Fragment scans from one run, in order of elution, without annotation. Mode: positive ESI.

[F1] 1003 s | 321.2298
201.162 576
175.148 264
161.132 474
159.117 309
149.133 266
149.095 253
147.116 341
145.101 544
137.132 239
137.095 348
135.116 632
133.101 516
131.084 386
123.117 431
121.100 633
119.085 556
109.101 807
109.067 226
107.085 756
105.070 576
95.086 997
93.070 694
91.053 262
83.049 455
81.070 999
79.052 212
69.070 223
67.055 219

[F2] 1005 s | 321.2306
201.162 636
175.146 241
163.110 221
161.132 612
159.116 339
149.131 289
149.096 255
147.116 347
145.101 444
137.132 210
137.095 250
135.116 546
133.101 403
131.085 366
123.117 371
123.079 233
121.101 669
119.085 507
111.081 204
109.101 709
107.085 793
105.070 547
95.085 999
93.070 626
91.054 202
83.049 484
81.069 981
69.070 266

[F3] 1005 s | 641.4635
322.247 87
321.242 350
304.232 238
303.230 999
286.225 52
285.219 305
267.208 63
201.164 86
135.117 34
121.102 31

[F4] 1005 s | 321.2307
201.162 656
175.148 261
163.109 213
161.132 537
159.117 310
149.131 295
147.117 383
145.101 458
137.131 232
137.097 252
135.116 548
133.101 425
131.086 292
123.116 430
123.080 264
121.101 642
119.085 521
109.101 714
109.063 246
107.086 778
105.070 526
95.085 861
93.070 728
83.048 371
81.070 999
79.053 215
69.070 221
67.054 207

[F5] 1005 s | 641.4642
322.249 68
321.242 342
304.233 224
303.230 999
286.225 59
285.219 293
267.210 76
219.176 32
201.163 76
179.145 40
163.112 30
135.118 35

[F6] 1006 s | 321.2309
201.164 534
175.148 272
163.111 197
161.132 456
159.117 324
149.132 281
149.096 227
147.117 356
145.101 498
137.131 220
137.096 251
135.116 572
133.100 457
131.085 354
123.116 438
123.080 243
121.101 644
119.085 420
109.101 610
107.085 796
105.070 532
95.085 928
93.070 560
83.049 320
81.070 999
79.054 189
69.069 224
67.054 185

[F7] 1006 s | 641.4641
322.246 87
321.242 388
304.235 208
303.232 999
286.226 49
285.222 300
267.208 74
257.226 40
201.164 121
179.143 42

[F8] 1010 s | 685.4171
669.431 75
668.418 319
667.419 739
650.421 67
649.406 76
351.209 75
339.267 59
335.266 95
335.216 183
334.212 193
333.206 839
319.239 64
318.215 181
317.208 999
316.193 144
315.191 468
299.196 112
297.230 76
297.183 105
289.212 144
287.201 133
277.150 58
271.206 192
259.214 77
215.137 65
209.125 58
175.138 59
145.112 96

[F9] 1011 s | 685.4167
669.433 51
668.419 251
667.418 732
650.415 56
649.397 81
351.212 47
339.253 51
337.232 40
335.225 155
334.209 169
333.206 783
318.216 210
317.212 999
316.194 119
315.196 564
299.196 93
298.179 67
297.187 167
290.221 62
289.206 99
287.260 74
287.198 90
273.221 56
271.208 128
269.190 74
211.152 41
133.096 74
109.102 58

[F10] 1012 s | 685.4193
669.421 99
668.423 358
667.417 957
650.419 76
649.402 95
405.223 45
351.210 76
335.224 156
334.209 206
333.204 997
318.219 181
317.211 999
316.204 74
315.196 635
299.202 83
297.184 164
289.214 123
287.240 61
287.197 130
271.212 77
270.189 68
269.170 80
257.157 48
173.132 49
164.113 45
163.107 47
149.134 54
121.103 55

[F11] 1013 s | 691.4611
675.449 70
640.456 73
639.456 76
355.308 82
355.251 151
354.229 174
353.231 339
341.276 76
340.260 189
339.393 61
339.253 999
337.231 108
335.222 169
333.197 61
325.270 180
321.236 279
319.312 98
319.226 198
317.217 123
305.233 92
304.232 59
303.233 162
296.203 58
267.209 72
252.157 55
213.190 65
213.150 65
95.093 53

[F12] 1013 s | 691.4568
673.489 67
673.439 50
657.505 67
656.451 55
369.228 70
355.250 90
354.232 68
353.235 290
341.264 74
340.257 136
339.250 999
338.218 47
337.237 129
335.280 53
335.223 124
333.205 54
325.278 118
321.238 237
319.227 153
317.206 94
315.195 45
306.247 63
305.247 110
304.216 54
303.240 84
301.220 83
299.207 50
175.164 46

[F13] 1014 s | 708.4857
692.466 54
690.463 68
689.467 59
369.246 62
355.236 78
354.233 100
353.236 242
351.324 80
340.254 269
339.251 999
337.246 59
336.229 59
335.220 81
333.328 73
333.225 113
322.241 94
321.238 188
320.225 54
319.223 188
317.207 78
303.224 90
281.235 57
276.162 62

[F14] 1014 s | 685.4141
669.436 83
668.427 264
667.421 749
650.404 62
649.443 77
649.385 120
632.432 55
338.242 49
335.221 158
334.207 215
333.204 685
331.184 52
319.233 87
318.216 198
317.338 53
317.211 999
316.199 137
315.195 401
300.204 61
299.209 135
297.185 120
290.211 56
289.225 109
287.202 159
273.216 54
271.205 132
269.191 65
243.214 52

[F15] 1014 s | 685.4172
669.440 84
668.412 289
667.421 760
649.405 152
351.223 90
339.247 86
335.213 264
334.214 232
333.202 840
319.220 74
318.214 252
317.209 999
316.201 100
315.195 520
301.204 64
299.205 165
297.182 96
289.216 142
287.205 124
285.247 64
281.190 82
273.222 121
269.190 84
251.173 128
147.077 67
131.079 97
109.107 63
81.070 77

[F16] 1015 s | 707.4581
690.464 85
689.458 184
671.439 107
655.441 48
653.421 80
531.403 59
370.235 56
369.222 75
355.254 71
353.235 218
351.215 79
340.276 69
339.249 999
337.239 159
333.210 145
323.850 61
323.311 50
321.282 78
321.235 223
320.230 71
319.232 215
305.205 73
304.241 66
303.225 73
285.237 52
275.270 48
175.200 61
171.110 53

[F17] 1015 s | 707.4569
690.495 80
689.445 114
672.441 108
671.548 87
671.471 107
623.091 63
387.243 91
370.228 107
369.281 103
369.223 228
354.245 85
353.231 192
351.215 118
340.255 154
339.249 999
335.220 130
333.205 93
322.245 115
321.241 358
320.224 103
319.227 318
317.219 78
315.199 64
303.232 246
302.214 64
257.204 63
139.135 68
79.056 75

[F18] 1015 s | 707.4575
707.463 220
690.450 62
689.527 108
689.456 185
672.465 71
671.462 125
387.246 72
369.226 146
353.235 237
351.222 103
340.260 166
339.254 999
333.199 96
331.242 55
322.242 81
321.247 242
320.225 99
319.299 64
319.222 402
317.228 46
304.233 77
303.228 179
301.217 105
291.216 50
285.229 125
161.140 67
123.122 55
109.097 56

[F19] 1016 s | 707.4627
690.467 52
689.466 242
672.524 65
672.455 66
671.460 105
653.423 93
387.284 65
387.241 56
371.236 56
369.224 155
353.234 181
351.219 120
343.184 56
341.257 75
340.263 159
339.252 999
337.226 61
333.205 146
322.250 154
321.245 270
320.226 61
319.226 428
318.228 59
303.226 205
302.205 56
285.246 93
214.165 53
109.096 65

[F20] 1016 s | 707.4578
707.467 269
690.459 144
689.459 283
672.464 51
671.450 136
387.228 62
369.225 242
353.229 99
351.216 105
341.242 69
340.257 221
339.255 999
337.241 63
333.207 74
322.295 56
322.238 76
321.246 354
320.229 63
319.226 568
318.224 57
315.237 70
315.190 98
304.230 62
303.229 346
297.183 49
291.222 52
285.223 71
155.106 81

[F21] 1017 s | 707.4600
707.467 217
690.460 79
689.581 54
689.450 234
671.408 92
387.225 56
370.225 65
369.218 124
353.236 145
352.217 53
351.220 82
341.301 55
340.261 286
339.253 999
337.233 106
333.214 88
322.245 89
321.244 322
320.229 79
319.223 434
317.206 71
315.197 57
304.234 126
303.228 287
286.230 56
285.215 74
213.111 69
199.133 52

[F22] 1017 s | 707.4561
691.452 49
690.461 127
689.451 220
672.554 60
672.427 55
671.456 55
387.237 75
369.221 147
354.274 47
353.229 54
351.215 76
341.263 42
340.256 309
339.251 999
337.233 58
335.218 53
333.202 90
323.229 53
322.243 46
321.242 226
320.224 44
319.227 379
304.227 92
303.235 154
285.214 74
267.201 44
213.110 62
155.106 52

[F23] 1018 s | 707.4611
691.573 50
691.470 48
690.471 65
689.465 127
672.458 38
671.433 61
370.276 42
369.228 167
354.238 40
353.228 102
351.220 42
341.252 44
340.263 240
339.250 999
337.238 82
333.215 47
322.243 59
321.242 264
320.295 61
320.225 62
319.226 353
304.237 55
303.292 45
303.239 109
285.219 62
213.114 51
155.107 41
135.120 42

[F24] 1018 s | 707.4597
707.463 215
691.521 45
691.460 47
690.467 138
689.457 180
672.457 55
671.460 76
387.256 73
370.229 59
369.226 225
353.239 118
351.214 88
341.270 53
340.253 152
339.253 999
335.213 43
333.200 71
322.241 82
321.316 55
321.241 274
320.225 137
319.226 519
315.188 65
305.230 45
304.241 56
303.230 355
285.222 64
155.107 47

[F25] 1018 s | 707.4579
690.458 167
689.606 54
689.463 146
672.452 60
671.448 88
653.410 53
371.234 77
370.231 50
369.223 264
353.233 64
351.217 123
341.259 59
340.257 221
339.253 999
337.240 61
333.205 87
322.242 101
321.243 264
320.232 100
319.224 472
318.233 51
317.221 82
315.197 72
308.207 46
303.231 230
285.220 54
267.211 85
147.116 51

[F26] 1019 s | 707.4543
707.455 177
690.642 56
690.460 87
689.440 348
671.459 64
654.516 60
654.452 61
558.729 60
387.219 95
369.243 96
353.236 141
351.214 123
340.266 237
339.252 999
338.259 69
337.237 112
336.216 58
335.275 55
333.203 142
322.236 93
321.239 320
320.230 107
319.223 422
303.238 234
285.241 119
257.274 63
155.104 160

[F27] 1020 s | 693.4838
356.294 39
356.245 66
355.247 263
341.250 44
340.257 179
339.253 999
338.259 82
337.238 194
321.233 71
320.220 31
319.228 168
303.233 45
301.213 31
221.181 30

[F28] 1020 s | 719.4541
370.275 34
364.200 33
363.212 52
345.209 40
340.245 154
339.251 999
331.193 39
321.245 171
305.209 40
303.233 122
267.208 32

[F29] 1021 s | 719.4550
381.224 37
363.214 164
345.209 55
340.253 294
339.251 999
331.182 62
322.239 43
321.239 234
319.240 37
306.224 44
305.203 50
304.228 44
303.232 96

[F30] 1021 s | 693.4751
356.254 60
355.249 319
340.256 246
339.253 999
338.237 84
337.240 125
321.248 84
319.229 192
303.232 121
285.209 30

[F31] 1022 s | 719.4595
363.213 142
345.205 42
340.256 190
339.252 999
331.192 41
321.382 32
321.244 131
319.210 41
304.228 58
303.232 140

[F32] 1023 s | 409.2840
321.239 192
304.236 223
303.230 999
285.224 255
267.203 190
211.145 109
201.164 166
193.158 119
193.128 111
187.153 263
175.147 260
173.129 154
161.131 156
149.132 121
147.117 263
145.101 153
137.130 192
135.119 216
133.101 130
123.118 404
121.101 280
119.090 177
109.099 298
107.087 217
95.085 440
93.072 105
83.085 211
81.069 240

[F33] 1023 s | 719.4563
494.016 36
364.226 54
363.210 144
341.261 65
340.260 215
339.251 999
335.233 41
332.184 41
322.246 36
321.239 139
319.229 37
313.166 40
305.227 55
303.235 136
299.196 51
135.116 48

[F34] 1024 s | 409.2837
321.243 189
304.236 194
303.232 999
285.219 352
275.238 133
267.212 193
257.222 177
233.152 136
229.157 157
193.159 119
175.150 218
163.151 137
161.134 189
159.120 203
149.135 184
147.116 159
135.118 258
133.102 192
123.116 565
121.103 252
119.083 166
109.102 219
107.085 266
105.071 123
95.085 387
93.072 162
83.083 145
81.070 159

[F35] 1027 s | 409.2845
321.244 226
304.235 243
303.231 999
285.221 300
275.238 159
267.213 200
221.150 201
203.138 138
175.149 150
173.133 137
163.147 171
161.129 159
159.118 207
149.132 233
147.116 224
145.101 181
135.116 287
133.101 233
123.116 522
121.100 336
119.085 199
109.100 312
107.085 251
97.100 128
95.085 324
93.068 308
83.083 143
81.069 246

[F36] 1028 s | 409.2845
321.243 198
304.234 219
303.229 999
285.218 330
275.234 124
267.208 174
233.148 208
229.162 125
221.150 138
193.159 137
187.150 143
175.149 193
173.132 209
163.148 168
161.132 268
159.116 172
149.129 239
147.118 219
145.103 165
135.117 360
133.102 225
123.116 567
121.102 240
109.100 283
107.086 257
105.068 128
95.085 442
81.070 180

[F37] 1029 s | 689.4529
673.451 77
672.460 286
671.449 387
653.397 59
371.244 97
354.229 76
353.231 149
351.209 67
340.286 49
339.250 243
338.251 129
337.237 400
335.228 78
334.237 46
321.241 164
320.230 189
319.225 999
318.224 54
317.212 341
315.187 51
305.286 52
303.235 64
302.217 46
301.212 206
283.203 64
197.137 48
157.107 58
109.112 45

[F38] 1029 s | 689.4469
673.446 91
672.446 296
671.448 400
653.432 49
372.256 42
371.240 75
355.241 57
354.240 34
353.235 181
340.251 60
339.254 272
338.241 112
337.239 448
335.220 162
333.208 49
321.242 99
320.230 255
319.227 999
318.216 98
317.211 365
303.228 80
301.214 219
299.193 46
289.224 50
279.161 48
273.213 35
123.117 43
119.086 35

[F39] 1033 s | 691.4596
691.455 87
673.456 45
672.462 107
671.462 125
657.485 61
355.246 41
354.241 37
353.230 277
341.261 42
340.250 174
339.252 999
338.242 89
337.238 257
335.218 96
322.242 59
321.242 202
320.232 128
319.229 391
318.224 36
317.258 71
317.206 146
305.249 49
304.285 40
303.236 152
302.251 40
301.212 114
281.190 37
109.096 54

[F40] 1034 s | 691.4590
673.452 62
672.457 137
671.439 95
657.504 54
429.853 40
355.242 42
354.228 40
353.225 235
341.258 42
340.259 358
339.366 45
339.254 999
338.237 76
337.236 199
335.221 92
322.245 115
321.347 44
321.245 259
320.251 78
319.224 370
318.207 75
317.208 98
304.239 73
303.238 145
301.231 65
299.206 43
225.149 70
123.125 48

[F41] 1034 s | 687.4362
672.460 57
671.453 249
669.440 54
653.374 52
651.451 51
480.247 45
355.250 53
354.229 140
353.233 471
340.254 143
339.249 999
338.237 63
337.237 193
335.223 170
333.212 96
323.228 48
321.238 193
320.238 48
319.227 414
318.215 66
317.208 314
304.226 69
303.229 126
301.211 50
299.203 101
259.214 53
175.181 53
123.116 57

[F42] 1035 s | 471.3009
289.250 32
271.250 51
215.179 39
189.159 46
187.136 47
171.101 41
165.056 96
163.148 41
148.050 124
147.044 999
139.108 39
135.115 46
133.102 159
123.116 40
121.103 64
109.100 78
107.088 59
105.069 43
95.085 66
67.056 33

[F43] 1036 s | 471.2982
307.264 46
289.250 47
271.241 58
178.168 30
175.152 35
165.057 56
148.047 105
147.044 999
133.101 102
123.118 44
109.101 63
95.087 62

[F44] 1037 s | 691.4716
672.454 39
355.246 41
353.277 41
353.232 93
341.262 44
340.256 268
339.252 999
337.241 55
335.220 57
322.247 81
321.242 280
319.228 64
317.225 48
304.235 45
303.236 139

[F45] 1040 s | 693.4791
355.241 49
354.242 40
341.256 67
340.347 32
340.254 260
339.252 999
337.236 69
335.219 49
322.249 75
321.242 260
317.210 44
304.240 46
303.231 89

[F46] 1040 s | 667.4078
667.417 794
405.218 129
336.219 104
335.218 381
334.205 384
333.206 707
318.210 102
317.209 777
316.200 305
315.196 999
299.200 278
298.193 91
297.182 290
289.214 207
287.193 194
281.190 134
273.222 80
271.199 199
269.194 132
253.193 115
187.150 99
173.131 91
161.130 88
151.074 102
147.118 79
135.115 130
133.099 94
123.129 116

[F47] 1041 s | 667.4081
405.225 93
335.222 197
334.206 104
333.209 564
318.219 58
317.212 378
316.193 169
315.196 999
299.202 214
297.184 301
289.213 163
287.205 125
272.206 60
271.207 202
270.214 66
269.187 138
253.192 116
229.155 54
219.138 58
181.084 58
159.117 54
147.115 108
133.100 73
123.115 54
119.084 64
107.083 63
95.089 61
93.069 74

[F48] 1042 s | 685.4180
669.447 53
668.433 242
667.420 420
534.818 68
494.903 53
485.070 51
351.214 64
349.186 62
339.249 105
335.229 80
334.208 82
333.206 430
331.187 66
319.225 62
318.203 172
317.210 999
316.196 107
315.192 362
303.221 67
299.205 176
289.222 138
287.199 138
283.223 96
271.203 155
269.192 84
255.210 65
253.194 71
187.143 58

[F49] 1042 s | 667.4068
649.416 74
405.230 116
336.217 83
335.219 211
334.206 231
333.209 478
318.210 147
317.211 495
316.196 182
315.195 999
300.198 79
299.200 203
297.183 241
289.219 203
287.198 196
281.187 69
273.219 101
272.212 73
271.203 203
269.190 100
203.102 69
199.148 72
165.127 67
133.103 118
119.087 67
109.099 82
107.083 87
95.088 68

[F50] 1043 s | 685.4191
669.425 86
668.429 394
667.521 277
667.425 693
651.414 76
649.432 73
371.932 65
351.208 91
339.254 172
334.199 92
333.207 411
331.184 72
321.245 96
319.209 95
318.210 262
317.211 999
315.200 454
303.237 126
299.194 64
290.213 111
289.211 158
285.220 84
271.202 96
269.183 103
253.197 57
227.136 61
177.158 73
173.140 68

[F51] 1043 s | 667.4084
649.397 76
405.229 116
335.223 179
334.209 115
333.208 557
318.219 57
317.211 378
316.193 174
315.196 999
300.199 62
299.204 209
298.182 59
297.189 199
289.214 170
287.208 125
271.205 228
269.190 92
253.192 98
251.176 67
189.131 54
173.133 109
151.111 62
137.130 61
137.097 79
135.117 58
133.100 61
123.127 62
81.073 88

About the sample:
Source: Eremophila granitica
Acquired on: micrOTOF-Q II
Setting: eremean
Material: leaf extract
Phylogenetic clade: h12
Project: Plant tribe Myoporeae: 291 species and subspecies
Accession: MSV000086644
